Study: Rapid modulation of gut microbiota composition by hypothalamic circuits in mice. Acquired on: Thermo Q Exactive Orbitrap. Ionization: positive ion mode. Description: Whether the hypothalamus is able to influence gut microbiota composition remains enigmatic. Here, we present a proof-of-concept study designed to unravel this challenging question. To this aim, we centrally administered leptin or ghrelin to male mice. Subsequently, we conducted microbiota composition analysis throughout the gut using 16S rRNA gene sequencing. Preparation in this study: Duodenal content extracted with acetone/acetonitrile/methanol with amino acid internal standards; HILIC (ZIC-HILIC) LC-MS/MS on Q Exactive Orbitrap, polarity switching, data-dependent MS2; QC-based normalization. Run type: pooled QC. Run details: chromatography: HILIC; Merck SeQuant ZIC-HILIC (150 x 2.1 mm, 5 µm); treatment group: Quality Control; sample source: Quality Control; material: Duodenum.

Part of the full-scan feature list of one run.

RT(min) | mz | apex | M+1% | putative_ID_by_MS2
0.21 | 81.045 | 1.4e7 | - |
0.26 | 83.060 | 4.9e7 | - |
0.48 | 81.045 | 1.5e7 | 5 |
0.48 | 151.061 | 2.1e6 | - | C6H7N4O+
0.59 | 132.102 | 2.9e6 | - |
0.59 | 130.086 | 2.4e6 | - | C6H12NO2+
0.75 | 114.066 | 5.3e6 | - | C4H8N3O+
0.92 | 83.060 | 7.0e7 | 0 |
0.92 | 228.196 | 4.4e6 | - | C13H26NO2+
0.92 | 244.191 | 3.6e6 | - | C13H26NO3+
0.92 | 520.508 | 1.9e6 | 37 | C34H66NO2+
0.97 | 207.159 | 2.5e6 | - |
0.97 | 224.186 | 2.1e6 | - |
0.97 | 84.081 | 1.8e6 | - |
0.97 | 121.065 | 1.7e6 | - |
1.03 | 83.060 | 1.1e8 | 0 |
1.03 | 74.060 | 6.5e6 | - |
1.03 | 84.064 | 5.7e6 | - |
1.03 | 151.061 | 3.5e6 | - | C6H7N4O+
1.15 | 152.107 | 1.0e7 | - | C9H14NO+
1.20 | 130.086 | 2.8e6 | 6 | C6H12NO2+
1.26 | 593.333 | 2.0e6 | 37 |
1.26 | 533.325 | 1.6e6 | 26 |
1.31 | 595.349 | 1.1e7 | 35 |
1.31 | 275.142 | 5.5e6 | - | C12H23N2O3S+
1.31 | 210.113 | 1.9e6 | - | C11H16NO3+
1.37 | 261.127 | 2.4e6 | 12 | C11H21N2O3S+
1.42 | 195.123 | 2.6e6 | - |
1.42 | 216.123 | 2.0e6 | - | C10H18NO4+
1.42 | 140.107 | 1.5e6 | - | C8H14NO+
1.48 | 226.144 | 4.1e6 | - | C12H20NO3+
1.53 | 123.055 | 7.8e8 | 7 |
1.53 | 219.080 | 9.2e7 | - | C8H15N2O3S+
1.53 | 124.052 | 5.6e6 | - |
1.53 | 426.321 | 5.1e6 | - |
1.53 | 279.137 | 1.5e6 | - |
1.58 | 205.064 | 8.5e6 | 8 | C7H13N2O3S+
1.64 | 263.106 | 2.2e6 | - | C10H19N2O4S+
1.69 | 220.118 | 1.2e7 | 10 | pantothenic acid, C9H17NO5 [M+H]+
1.69 | 340.085 | 1.5e6 | - | C15H18NO6S+
1.75 | 95.060 | 6.8e6 | - | C5H7N2+
1.75 | 716.567 | 2.2e6 | 42 | C40H77NO9 [M+H]+
1.75 | 144.982 | 1.8e6 | - |
1.80 | 486.238 | 3.0e6 | 23 |
1.85 | 153.066 | 1.6e7 | 7 | C7H9N2O2+
1.85 | 177.066 | 1.9e6 | 9 |
1.91 | 203.103 | 5.3e6 | 16 |
1.91 | 132.102 | 2.9e6 | - | C6H14NO2+
1.91 | 118.086 | 2.0e6 | - |
2.02 | 156.102 | 3.2e6 | 8 | C8H14NO2+
2.02 | 183.077 | 2.0e6 | 8 | C8H11N2O3+
2.07 | 151.062 | 2.5e6 | - | C6H7N4O+
2.07 | 249.090 | 1.8e6 | 10 | C9H17N2O4S+
2.13 | 534.259 | 1.7e6 | 24 | C22H40N5O8S+
2.24 | 734.578 | 1.5e6 | 44 | C40H80NO10+
2.35 | 81.045 | 1.1e7 | - | C4H5N2+
2.35 | 90.092 | 2.2e6 | - |
2.35 | 231.134 | 2.0e6 | 11 |
2.46 | 86.060 | 5.5e6 | 4 |
2.51 | 83.060 | 4.9e7 | - |
2.51 | 345.177 | 6.0e6 | 15 |
2.62 | 224.084 | 2.9e6 | 12 | C12H15ClNO+
2.62 | 151.062 | 1.9e6 | - | C6H7N4O+
2.68 | 170.081 | 8.1e6 | 9 | C8H12NO3+
2.68 | 515.315 | 4.4e6 | 27 |
2.68 | 498.288 | 1.4e6 | 27 | C26H44NO6S+
2.73 | 150.058 | 3.8e6 | - |
2.73 | 483.343 | 2.9e6 | 28 |
2.73 | 466.316 | 1.5e6 | 25 |
2.79 | 331.205 | 3.6e6 | 16 | C16H31N2O3S+
2.79 | 151.062 | 2.0e6 | - | C6H7N4O+
2.79 | 84.081 | 1.5e6 | - | C5H10N+
2.84 | 83.060 | 8.4e7 | - |
2.84 | 81.045 | 1.5e7 | - | C4H5N2+
2.84 | 95.060 | 6.7e6 | - | C5H7N2+
2.84 | 217.118 | 2.9e6 | 8 |
2.89 | 162.058 | 5.6e7 | 7 | C6H12NO2S+
2.89 | 166.065 | 5.9e6 | 3 |
2.95 | 500.249 | 1.6e6 | 27 | C24H38NO10+
3.06 | 326.378 | 2.7e6 | - | C22H48N+
3.11 | 531.310 | 8.3e6 | 30 | C26H47N2O7S+
3.11 | 84.064 | 3.8e6 | - |
3.17 | 304.300 | 2.4e8 | 23 | C21H38N [M]+
3.17 | 332.331 | 8.2e7 | 25 | C23H42N [M]+
3.17 | 91.053 | 3.6e6 | - |
3.22 | 61.040 | 6.9e6 | - |
3.27 | 102.066 | 3.6e7 | 3 | C3H8N3O+
3.33 | 61.040 | 3.6e8 | 1 |
3.33 | 121.072 | 4.4e7 | - |
3.33 | 62.037 | 3.2e6 | - |
3.33 | 132.102 | 1.7e6 | - |
3.38 | 238.099 | 8.0e6 | 13 | C13H17ClNO+
3.49 | 284.331 | 3.8e6 | 17 | C19H42N+
3.60 | 81.045 | 1.5e7 | - | C4H5N2+
3.60 | 325.227 | 3.2e6 | 22 | Denatonium, C21H29N2O [M]+
3.60 | 242.284 | 3.0e6 | - | C16H36N+
3.65 | 83.060 | 6.7e7 | 5 |
3.65 | 144.982 | 2.8e6 | 4 |
3.65 | 342.336 | 2.6e6 | 21 |
3.71 | 148.043 | 2.3e7 | 5 |
3.71 | 214.253 | 5.4e6 | 14 |
3.71 | 152.050 | 4.8e6 | 2 |
3.71 | 133.061 | 1.6e6 | - |
3.71 | 84.081 | 1.6e6 | - | C5H10N+
3.87 | 81.045 | 1.4e7 | - |
3.87 | 517.331 | 1.3e7 | 29 |
3.87 | 130.159 | 5.4e6 | 11 |
3.87 | 200.237 | 2.6e6 | - | C13H30N+
3.92 | 500.304 | 4.7e6 | 29 |
3.92 | 182.190 | 1.9e6 | 13 | C12H24N+
3.98 | 238.099 | 4.3e6 | 14 | Ketamine, C13H16ClNO [M+H]+
4.14 | 531.310 | 1.1e7 | 28 |
4.20 | 190.159 | 2.0e6 | 12 | C13H20N+
4.36 | 144.982 | 2.4e6 | - |
4.41 | 268.104 | 3.4e7 | 11 | Adenosine, C10H13N5O4 [M+H]+
4.41 | 139.050 | 1.1e7 | 6 | Urocanic acid, C6H6N2O2 [M+H]+
4.41 | 151.061 | 1.9e6 | - | C6H7N4O+
4.47 | 81.045 | 1.5e7 | 5 | C4H5N2+
4.52 | 83.060 | 7.5e7 | 0 |
4.52 | 138.043 | 4.6e6 | 6 |
4.57 | 137.046 | 3.5e8 | 0 |
4.57 | 273.084 | 2.6e7 | 10 | C10H9N8O2+
4.57 | 138.049 | 1.9e7 | 2 |
4.57 | 90.091 | 2.3e6 | - |
4.68 | 344.316 | 3.5e6 | 20 |
4.74 | 95.060 | 6.3e6 | - |
4.74 | 136.062 | 5.0e6 | 6 | C5H6N5+
4.85 | 81.045 | 1.5e7 | - | C4H5N2+
4.85 | 95.060 | 6.9e6 | - | C5H7N2+
4.85 | 189.087 | 5.8e6 | 7 |
4.85 | 144.982 | 2.7e6 | - |
4.85 | 132.102 | 2.2e6 | - | C6H14NO2+
4.85 | 130.086 | 2.2e6 | - | C6H12NO2+
4.85 | 130.159 | 1.9e6 | 9 |
4.90 | 114.066 | 4.9e6 | - |
4.90 | 152.050 | 2.0e6 | 2 |
4.90 | 118.086 | 1.6e6 | - |
4.96 | 226.144 | 3.3e6 | 13 | C12H20NO3+
4.96 | 206.085 | 1.8e6 | 9 | C8H16NO3S+
5.01 | 377.145 | 5.0e6 | 16 | Riboflavin, C17H20N4O6 [M+H]+
5.12 | 448.342 | 8.6e6 | 30 | CAR 20:4, C27H45NO4 [M+H]+
5.12 | 454.389 | 6.9e6 | 28 | C27H52NO4+
5.12 | 100.076 | 1.5e6 | - |
5.18 | 81.045 | 1.5e7 | - | C4H5N2+
5.18 | 153.041 | 1.3e7 | 5 |
5.18 | 95.060 | 6.7e6 | 6 | C5H7N2+
5.18 | 452.373 | 4.4e6 | 25 | C27H50NO4+
5.23 | 83.060 | 9.3e7 | 5 |
5.23 | 426.358 | 3.8e7 | 28 | C25H48NO4+
5.23 | 428.373 | 2.2e7 | 27 |
5.23 | 114.066 | 3.6e6 | - |
5.29 | 400.342 | 6.0e7 | 25 | C23H46NO4+
5.29 | 424.342 | 5.0e7 | 27 | C25H46NO4+
5.29 | 422.326 | 4.0e6 | 25 | C25H44NO4+
5.29 | 414.357 | 1.6e6 | 26 |
5.34 | 398.326 | 1.1e7 | 24 | C23H44NO4+
5.34 | 382.295 | 7.5e6 | 24 | C22H40NO4+
5.34 | 396.311 | 6.1e6 | 26 | C23H42NO4+
5.34 | 394.295 | 2.1e6 | 22 | C23H40NO4+
5.39 | 370.295 | 7.3e6 | 21 | CAR 14:1, C21H39NO4 [M+H]+
5.39 | 386.326 | 2.0e6 | 23 | C22H44NO4+
5.45 | 372.311 | 1.1e7 | 20 |
5.45 | 368.279 | 4.3e6 | 21 | CAR 14:2, C21H37NO4 [M+H]+
5.45 | 132.102 | 2.0e6 | - | C6H14NO2+
5.50 | 81.045 | 1.5e7 | - | C4H5N2+
5.50 | 148.043 | 3.9e6 | 5 |
5.50 | 114.066 | 3.1e6 | - |
5.61 | 182.154 | 6.5e6 | 11 |
5.66 | 146.118 | 2.6e7 | 7 | C7H16NO2+
5.66 | 533.326 | 2.1e7 | 29 |
5.66 | 516.299 | 2.8e6 | 26 |
5.66 | 344.279 | 2.0e6 | 19 |
5.66 | 150.091 | 1.9e6 | 9 |
5.72 | 83.060 | 6.7e7 | - |
5.77 | 102.128 | 1.7e6 | 6 |
5.93 | 531.310 | 2.7e7 | 30 | C26H47N2O7S+
5.93 | 514.283 | 3.9e6 | 26 |
6.04 | 148.043 | 2.4e6 | - | C5H10NO2S+
6.04 | 506.278 | 1.5e6 | - |
6.09 | 113.107 | 2.8e6 | 6 | C6H13N2+
6.09 | 151.061 | 2.0e6 | - | C6H7N4O+
6.09 | 132.102 | 1.8e6 | - | C6H14NO2+
6.09 | 314.232 | 1.5e6 | 19 | CAR 10:1, C17H31NO4 [M+H]+
6.15 | 81.045 | 1.5e7 | - |
6.15 | 95.060 | 7.0e6 | - | C5H7N2+
6.15 | 130.159 | 1.4e6 | - |
6.20 | 144.982 | 2.4e6 | - |
6.20 | 89.115 | 2.3e6 | - |
6.26 | 83.060 | 1.2e8 | 5 |
6.26 | 88.112 | 4.2e7 | 0 | C5H14N+
6.31 | 288.217 | 2.4e6 | 17 |
6.31 | 456.332 | 2.3e6 | 25 | CAR 18:2;O2, C25H45NO6 [M+H]+
6.31 | 480.277 | 2.3e6 | 29 |
6.31 | 430.316 | 2.0e6 | - | CAR 16:1;O2, C23H43NO6 [M+H]+
6.31 | 128.107 | 1.5e6 | 8 | C7H14NO+
6.42 | 516.299 | 8.0e6 | 29 |
6.42 | 534.329 | 7.3e6 | - |
6.47 | 300.289 | 5.3e6 | 19 |
6.47 | 84.081 | 3.3e6 | - | C5H10N+
6.47 | 748.527 | 2.1e6 | 46 |
6.47 | 776.558 | 2.0e6 | 52 |
6.53 | 132.102 | 1.8e6 | - | C6H14NO2+
6.53 | 724.527 | 1.7e6 | 45 |
6.58 | 260.185 | 2.9e6 | 14 |
6.58 | 792.553 | 2.4e6 | 46 | PE 40:6, C45H78NO8P [M+H]+
6.58 | 766.537 | 1.4e6 | 49 | PE 38:5, C43H76NO8P [M+H]+
6.64 | 768.553 | 9.0e6 | 49 |
6.64 | 740.522 | 2.8e6 | 46 | PE 36:4, C41H74NO8P [M+H]+
6.64 | 61.040 | 1.5e6 | - |
6.70 | 742.537 | 1.8e6 | 46 | PE 36:3, C41H76NO8P [M+H]+
6.75 | 744.553 | 7.8e6 | 43 | C41H79NO8P+
6.81 | 716.522 | 3.3e6 | 44 | PE 34:2, C39H74NO8P [M+H]+
6.86 | 246.170 | 3.2e6 | 12 |
6.86 | 102.091 | 1.6e6 | - | C5H12NO+
6.91 | 533.326 | 6.8e7 | 31 |
6.91 | 516.299 | 1.3e7 | 27 |
6.91 | 498.288 | 2.6e6 | 28 | C26H44NO6S+
6.91 | 61.040 | 1.7e6 | - |
7.02 | 74.096 | 5.8e6 | 4 |
7.02 | 160.133 | 3.6e6 | 8 | C8H18NO2+
7.08 | 142.123 | 1.5e7 | 9 | C8H16NO+
7.08 | 154.086 | 6.4e6 | 9 | C8H12NO2+
7.08 | 151.061 | 3.4e6 | - | C6H7N4O+
7.08 | 279.170 | 2.2e6 | 16 |
7.08 | 130.159 | 1.9e6 | 8 |
7.13 | 83.060 | 1.7e8 | 5 |
7.13 | 232.154 | 8.9e7 | 12 | CAR 4:0, C11H21NO4 [M+H]+
7.13 | 116.107 | 7.1e7 | 7 | C6H14NO+
7.13 | 344.254 | 4.3e6 | 17 |
7.13 | 84.081 | 4.3e6 | 5 |
7.13 | 144.982 | 2.6e6 | - |
7.13 | 132.102 | 2.1e6 | - |
7.13 | 84.057 | 1.6e6 | 5 |
7.13 | 118.086 | 1.5e6 | - |
7.18 | 81.045 | 1.5e7 | - | C4H5N2+
7.18 | 245.186 | 1.1e7 | 12 |
7.18 | 114.066 | 4.0e6 | - |
7.24 | 128.107 | 8.7e6 | 8 | C7H14NO+
7.24 | 344.206 | 2.4e6 | 17 |
7.24 | 342.238 | 2.3e6 | 19 |
7.24 | 130.123 | 1.7e6 | 6 |
7.29 | 187.123 | 2.4e6 | 12 |
7.29 | 497.133 | 1.5e6 | 22 |
7.40 | 269.088 | 5.1e7 | 10 |
7.40 | 61.040 | 8.3e6 | 1 |
7.40 | 138.049 | 3.5e6 | 4 |
7.40 | 102.066 | 1.5e6 | - |
7.40 | 330.238 | 1.5e6 | 17 |
7.46 | 123.055 | 6.8e6 | 7 |
7.46 | 61.040 | 5.6e6 | 2 |
7.46 | 114.091 | 4.2e6 | 7 | C6H12NO+
7.46 | 788.543 | 1.9e6 | 44 | PS 36:2, C42H78NO10P [M+H]+
7.46 | 265.154 | 1.5e6 | - |
7.51 | 318.300 | 6.4e6 | 19 |
7.51 | 311.160 | 4.4e6 | 17 |
7.51 | 328.223 | 2.8e6 | 15 |
7.51 | 279.170 | 2.5e6 | - |
7.57 | 106.068 | 1.1e7 | - | C4H12NS+
7.57 | 427.291 | 2.0e6 | 20 | C21H39N4O5+
7.57 | 549.320 | 1.6e6 | 31 |
7.57 | 89.042 | 1.5e6 | - |
7.62 | 81.045 | 1.8e7 | - | C4H5N2+
7.62 | 114.066 | 4.2e6 | - |
7.62 | 144.982 | 3.3e6 | 4 |
7.62 | 158.154 | 3.3e6 | 9 |
7.62 | 144.080 | 1.6e6 | - | C10H10N+
7.67 | 161.107 | 6.6e6 | - | Tryptamine, C10H12N2 [M+H]+
7.67 | 100.076 | 2.9e6 | - |
7.67 | 189.123 | 2.4e6 | - | C8H17N2O3+
7.67 | 130.123 | 1.5e6 | - |
7.73 | 218.139 | 3.5e7 | 10 |
7.73 | 231.170 | 8.9e6 | 12 |
7.73 | 318.191 | 3.3e6 | 15 | CAR 8:1;O2, C15H27NO6 [M+H]+
7.78 | 160.133 | 6.4e7 | - | C8H18NO2+
7.78 | 482.324 | 1.9e7 | 25 |
7.78 | 263.142 | 1.7e6 | 10 | C11H23N2O3S+
7.84 | 454.292 | 1.7e7 | 23 | LPE 16:0, C21H44NO7P [M+H]+
7.84 | 495.296 | 5.0e6 | 32 | C28H39N4O4+
7.84 | 480.308 | 3.9e6 | 28 | LPE 18:1, C23H46NO7P [M+H]+
7.84 | 160.126 | 2.8e6 | - |
7.84 | 130.086 | 1.6e6 | 7 | C6H12NO2+
7.89 | 83.060 | 1.6e8 | - |
7.89 | 229.154 | 3.0e7 | 12 |
7.89 | 95.060 | 7.7e6 | - | C5H7N2+
7.89 | 114.066 | 4.8e6 | - |
7.89 | 160.127 | 3.5e6 | - |
7.89 | 90.091 | 3.4e6 | - |
7.89 | 151.061 | 2.6e6 | - | C6H7N4O+
7.89 | 160.141 | 2.4e6 | - |
7.89 | 160.140 | 2.1e6 | - |
7.89 | 314.207 | 1.8e6 | - |
7.89 | 130.159 | 1.6e6 | - |
7.89 | 196.097 | 1.6e6 | - | Tyrosine methyl ester, C10H13NO3 [M+H]+
7.89 | 162.137 | 1.5e6 | - |
7.89 | 328.223 | 1.4e6 | 16 |
7.94 | 207.113 | 2.7e7 | - | C11H15N2O2+
7.94 | 81.045 | 1.9e7 | - | C4H5N2+
7.94 | 132.102 | 3.4e6 | 6 |
8.00 | 493.281 | 3.7e6 | 30 | C28H37N4O4+
8.00 | 180.145 | 2.9e6 | - |
8.00 | 316.223 | 2.0e6 | - | C15H30N3O4+
8.00 | 102.091 | 2.0e6 | 5 |
8.00 | 174.132 | 1.8e6 | - |
8.05 | 834.600 | 9.2e6 | 49 | PC 40:6, C48H84NO8P [M+H]+
8.05 | 766.574 | 2.8e6 | 52 |
8.05 | 114.091 | 1.6e6 | - | C6H12NO+
8.11 | 83.060 | 1.4e8 | - |
8.11 | 810.600 | 3.7e7 | 49 | PC 38:4, C46H84NO8P [M+H]+
8.11 | 806.569 | 1.7e7 | - | PC 38:6, C46H80NO8P [M+H]+
8.11 | 808.583 | 1.2e7 | 47 |
8.11 | 384.114 | 2.5e6 | 12 | C14H18N5O8+
8.16 | 782.569 | 9.0e7 | 49 |
8.16 | 780.553 | 3.1e6 | 46 | PC 36:5, C44H78NO8P [M+H]+
8.22 | 786.600 | 5.7e7 | 46 | PC 36:2, C44H84NO8P [M+H]+
8.22 | 756.553 | 4.3e6 | - | PC 34:3, C42H78NO8P [M+H]+
8.22 | 302.207 | 2.1e6 | 15 |
8.28 | 758.569 | 1.1e8 | 47 | PC 34:2, C42H80NO8P [M+H]+
8.33 | 166.086 | 2.2e8 | - | Phenylalanine, C9H11NO2 [M+H]+
8.33 | 176.113 | 4.2e7 | - |
8.33 | 120.081 | 3.7e7 | 9 |
8.33 | 734.568 | 2.1e6 | - |
8.44 | 104.107 | 1.5e9 | 0 | C5H14NO [M]+
8.44 | 182.031 | 1.8e6 | - |
8.49 | 207.207 | 2.5e7 | - |
8.49 | 104.110 | 1.1e7 | - |
8.49 | 104.112 | 4.7e6 | - |
8.49 | 60.081 | 3.8e6 | - |
8.49 | 104.102 | 2.9e6 | - |
8.49 | 104.113 | 2.5e6 | - |
8.49 | 104.114 | 1.5e6 | - |
8.49 | 332.218 | 1.4e6 | - |
8.54 | 104.107 | 1.6e9 | 0 | C5H14NO [M]+
8.54 | 132.102 | 6.2e8 | 7 |
8.54 | 105.110 | 9.5e7 | 3 |
8.54 | 86.096 | 1.8e7 | 5 |
8.54 | 81.045 | 1.7e7 | - |
8.60 | 139.119 | 7.9e7 | - |
8.60 | 114.066 | 7.2e7 | 4 |
8.60 | 204.123 | 7.0e7 | 9 | Acetylcarnitine, C9H17NO4 [M+H]+
8.60 | 84.064 | 5.4e6 | - |
8.60 | 159.113 | 4.2e6 | - | C7H15N2O2+
8.60 | 138.116 | 4.0e6 | - |
8.60 | 132.097 | 3.4e6 | - |
8.60 | 133.099 | 1.9e6 | - |
8.60 | 373.244 | 1.9e6 | - |
8.60 | 132.143 | 1.5e6 | - |
8.65 | 130.097 | 1.6e6 | - | C5H12N3O+
8.65 | 366.202 | 1.4e6 | - |
8.70 | 203.139 | 1.4e7 | 9 | C9H19N2O3+
8.70 | 95.060 | 8.0e6 | - | C5H7N2+
8.70 | 133.106 | 7.9e6 | 12 |
8.70 | 229.154 | 3.3e6 | 11 |
8.70 | 100.076 | 1.8e6 | - |
8.76 | 139.119 | 1.1e8 | - |
8.76 | 262.165 | 5.9e6 | 11 | CAR 5:0;O, C12H23NO5 [M+H]+
8.76 | 92.110 | 3.1e6 | - |
8.81 | 83.060 | 1.0e8 | - |
8.81 | 146.117 | 7.2e7 | 7 | C7H16NO2+
8.81 | 703.575 | 6.5e7 | 40 |
8.81 | 689.558 | 4.5e6 | - |
8.86 | 205.097 | 7.1e7 | 12 | Tryptophan, C11H12N2O2 [M+H]+
8.86 | 188.071 | 1.6e7 | - |
8.86 | 544.339 | 1.1e7 | 29 | LPC 20:4, C28H50NO7P [M+H]+
8.86 | 160.133 | 7.1e6 | 8 |
8.86 | 568.339 | 3.5e6 | - | LPC 22:6, C30H50NO7P [M+H]+
8.86 | 123.055 | 3.1e6 | 7 |
8.86 | 237.123 | 1.6e6 | - | C12H17N2O3+
8.92 | 130.086 | 2.0e7 | 6 |
8.92 | 284.099 | 4.4e6 | - | C10H14N5O5+
8.92 | 90.091 | 3.5e6 | - |
8.92 | 416.250 | 1.8e6 | - |
8.97 | 520.340 | 2.0e7 | 26 | LPC 18:2, C26H50NO7P [M+H]+
8.97 | 116.107 | 5.0e6 | - | C6H14NO+
9.03 | 83.060 | 1.1e8 | - |
9.03 | 524.371 | 3.4e7 | 28 |
9.03 | 522.355 | 6.5e6 | 28 |
9.03 | 613.282 | 5.5e6 | 29 |
9.08 | 496.340 | 1.9e8 | 27 | LPC 16:0, C24H50NO7P [M+H]+
9.08 | 90.091 | 9.2e6 | 3 |
9.08 | 103.087 | 6.8e6 | - | C4H11N2O+
9.14 | 494.324 | 7.2e6 | 27 |
9.14 | 162.076 | 2.2e6 | 8 | Glutamic acid gamma methyl ester, C6H11NO4 [M+H]+
9.14 | 141.113 | 1.8e6 | - |
9.14 | 482.324 | 1.5e6 | - |
9.19 | 150.058 | 8.7e7 | 8 | Methionine, C5H11NO2S [M+H]+
9.19 | 158.068 | 1.8e6 | - |
9.19 | 155.069 | 1.7e6 | - |
9.19 | 172.097 | 1.6e6 | 8 |
9.24 | 482.360 | 2.1e6 | - |
9.24 | 126.091 | 1.4e6 | - | C7H12NO+
9.30 | 83.060 | 1.1e8 | 5 |
9.30 | 146.117 | 1.8e6 | - | C7H16NO2+
9.35 | 120.102 | 5.1e7 | 0 | C5H14NO2+
9.35 | 81.045 | 2.0e7 | 5 | C4H5N2+
9.35 | 244.093 | 1.5e7 | - |
9.35 | 95.060 | 8.6e6 | 6 | C5H7N2+
9.35 | 112.051 | 5.5e6 | 5 |
9.35 | 139.119 | 3.7e6 | - |
9.35 | 121.105 | 2.8e6 | 7 |
9.35 | 100.076 | 2.5e6 | - |
